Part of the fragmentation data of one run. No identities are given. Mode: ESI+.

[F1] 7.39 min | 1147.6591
above 25% of base peak: 524.3703
below 25%: 684.3979,646.2961,547.3639,546.3528,527.3911,526.3916,525.3716,524.3112,506.3685,487.2975,184.0769,105.1143,104.1056

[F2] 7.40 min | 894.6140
above 25% of base peak: 546.3539,104.1077
below 25%: 548.3521,547.3586,546.2749,544.2892,488.2764,488.2393,487.2811,487.1608,386.0989,373.3147,367.2661,207.0693

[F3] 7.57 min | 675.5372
above 25% of base peak: 351.2516,349.2421
below 25%: 545.3174,511.2829,417.2894,360.2859,345.2361,296.2867,279.2357,197.0475,175.1116,173.1368,159.1435,141.0931

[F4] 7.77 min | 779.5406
above 25% of base peak: 402.2687,401.2650
below 25%: 428.2779,427.2829,403.2777,378.2688,377.2672,295.0307,276.1835,184.0762,184.0491,183.0793,173.1136,169.0243

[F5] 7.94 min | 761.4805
above 25% of base peak: 761.4821,184.0732
below 25%: 665.4302,664.4456,618.4261,404.2826,403.2808,383.2556,378.2708,377.2658,185.0733,124.9974

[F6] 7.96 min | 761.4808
above 25% of base peak: 761.4807,184.0734
below 25%: 717.4803,664.4243,404.2831,403.2822,378.2693,377.2700,185.0734

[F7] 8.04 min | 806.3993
above 25% of base peak: 427.2837,184.0737
below 25%: 806.4051,436.2247,428.2860,428.2441,415.3218,404.2792,403.2783,314.2073,287.0491,245.1375,193.0503,175.0577

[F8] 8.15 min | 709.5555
above 25% of base peak: 380.2840,379.2820,353.2660
below 25%: 381.2954,379.2280,378.2734,377.2670,355.2735,354.2700,353.3491,352.2330,351.2288,184.0713,87.1020

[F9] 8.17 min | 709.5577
above 25% of base peak: 379.2811,353.2655
below 25%: 381.2906,380.2851,378.2691,377.2693,355.2722,354.2682,354.2122,352.2352,351.2339,349.2086,184.0752

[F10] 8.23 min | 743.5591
above 25% of base peak: 743.5522,184.0731
below 25%: 740.4724,739.4684,385.2700,379.2814,339.2932,306.2762,293.2222,293.1854,185.0705,165.0867,157.0657,89.0617

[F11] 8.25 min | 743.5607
above 25% of base peak: 743.5608,184.0725
below 25%: 740.4977,739.4847,461.2919,438.2977,429.3016,403.2781,386.2569,379.2900,306.2773,235.2094,98.9806,89.0599

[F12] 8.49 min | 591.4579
above 25% of base peak: 591.4599,293.2051
below 25%: 588.4346,442.3607,381.2561,326.3233,322.2368,321.2440,321.1995,218.1774,211.1460,184.0752,117.0668,93.0720

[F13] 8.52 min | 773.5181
above 25% of base peak: 184.0719
below 25%: 773.5150,706.4451,383.2899,205.1474,167.1867,151.0405

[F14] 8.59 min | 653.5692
above 25% of base peak: 339.2855,337.2699
below 25%: 341.2835,340.2847,338.2751,335.2572,283.1766,195.1146,149.1339

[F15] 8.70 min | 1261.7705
above 25% of base peak: 366.1403
below 25%: 528.1984,368.1461,367.1418,366.0762,348.1491,304.2713,204.0900,186.0738

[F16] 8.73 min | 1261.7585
above 25% of base peak: 366.1405
below 25%: 760.5930,608.3870,572.5237,367.1446,367.1047,204.0887,186.0821,186.0655,138.0560,126.0561,59.9885

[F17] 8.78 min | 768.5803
above 25% of base peak: 184.0739
below 25%: 709.5316,708.5176,629.5518,585.4700,370.2931,356.2575,237.2213,195.0123,185.0747,146.9783,133.0719,104.1029,91.0519

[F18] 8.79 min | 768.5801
above 25% of base peak: 184.0737
below 25%: 765.5219,707.4988,668.4293,583.5068,375.2121,307.2354,275.1106,203.1794,191.1374,146.9827,140.0976,109.1013,95.0894

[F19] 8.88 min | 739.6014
above 25% of base peak: 381.2983,184.0732
below 25%: 719.5062,619.3951,597.3857,423.2667,383.3085,382.2972,379.2820,306.2810,191.1830,186.0750,185.0783,163.1554

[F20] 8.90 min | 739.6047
above 25% of base peak: 382.3030,381.2981,184.0742
below 25%: 293.0782,257.1430,249.1669,223.1737,189.1109,185.0774,155.0715,139.1095,133.1034,131.0689,110.1132

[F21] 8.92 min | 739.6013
above 25% of base peak: 381.2964,184.0736
below 25%: 611.2171,382.3009,381.2528,379.2818,191.1334,186.0814,185.0827,147.0990,137.1346,133.0871,117.0905,105.0665

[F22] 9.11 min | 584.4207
above 25% of base peak: 299.1375
below 25%: 300.1386,286.1370,271.1334,227.1190,221.1522,187.1093,185.1306,183.1087,165.0902,159.1202,145.1024,121.1017,95.0834

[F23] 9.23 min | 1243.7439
above 25% of base peak: 366.1373
below 25%: 576.8602,487.4096,467.3123,367.1470,367.1095,282.0856,204.0855,186.0735,144.0639,138.0549

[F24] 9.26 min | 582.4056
above 25% of base peak: 299.1387,286.1320
below 25%: 365.2428,300.1454,271.1437,271.1042,269.1049,227.1194,223.1470,211.0871,171.1124,157.1016,135.1152,119.0854

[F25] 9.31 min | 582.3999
above 25% of base peak: 299.1386,286.1306
below 25%: 569.2379,300.1410,287.1278,271.1060,269.1072,253.1294,235.2097,227.1168,211.0872,173.1355,157.1002,133.1000

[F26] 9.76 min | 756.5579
above 25% of base peak: 756.5591,184.0718
below 25%: 754.5185,667.2498,422.2921,415.2226,397.2799,361.2641,185.0665,159.1196,132.9879,84.8813

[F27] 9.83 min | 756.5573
above 25% of base peak: 756.5588,184.0728
below 25%: 588.5164,339.2871,331.2130,307.2860,154.0021,149.1370,147.1027,146.9831,125.0606,124.9978,90.0625,86.0869

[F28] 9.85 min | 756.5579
above 25% of base peak: 756.5611,184.0728
below 25%: 698.4708,338.2658,209.1709,205.1513,189.1420,185.0753,146.9837,131.0819,117.0913

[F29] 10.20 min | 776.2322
above 25% of base peak: 372.1024,371.1019,359.0292,356.0642,355.0685,299.0609,223.0646
below 25%: 429.0922,415.0304,357.0607,285.0040,281.0474,225.0488,184.0736

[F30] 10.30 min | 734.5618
above 25% of base peak: 184.0731
below 25%: 617.4960,505.3399,447.3083,385.2380,269.1135,233.1758,175.1325,160.1403,157.1164,120.9631,117.0797

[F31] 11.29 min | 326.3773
above 25% of base peak: 326.3801,186.2217
below 25%: 187.2304,185.2032,184.2029

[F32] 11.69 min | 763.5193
above 25% of base peak: 101.0703
below 25%: 640.4811,639.5037,621.4290,563.3757,505.3332,447.2999,233.1718,215.1462,184.0744,175.1282,157.1262,115.0691,102.0740

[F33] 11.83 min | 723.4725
above 25% of base peak: 686.4371,685.4319
below 25%: 721.4819,685.3659,678.9977,666.5096,665.5090,663.4404,495.2570,379.0704,359.2518,350.2528,250.9201,139.0804

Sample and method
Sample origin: Mus musculus
Instrument: maXis
Material: colon
Health: healthy
Treatment: vehicle gavage
Background: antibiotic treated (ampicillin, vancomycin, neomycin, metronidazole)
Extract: methanol-water (7:3)
Method: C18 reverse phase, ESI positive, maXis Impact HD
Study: Antibiotic Mice All Tissue
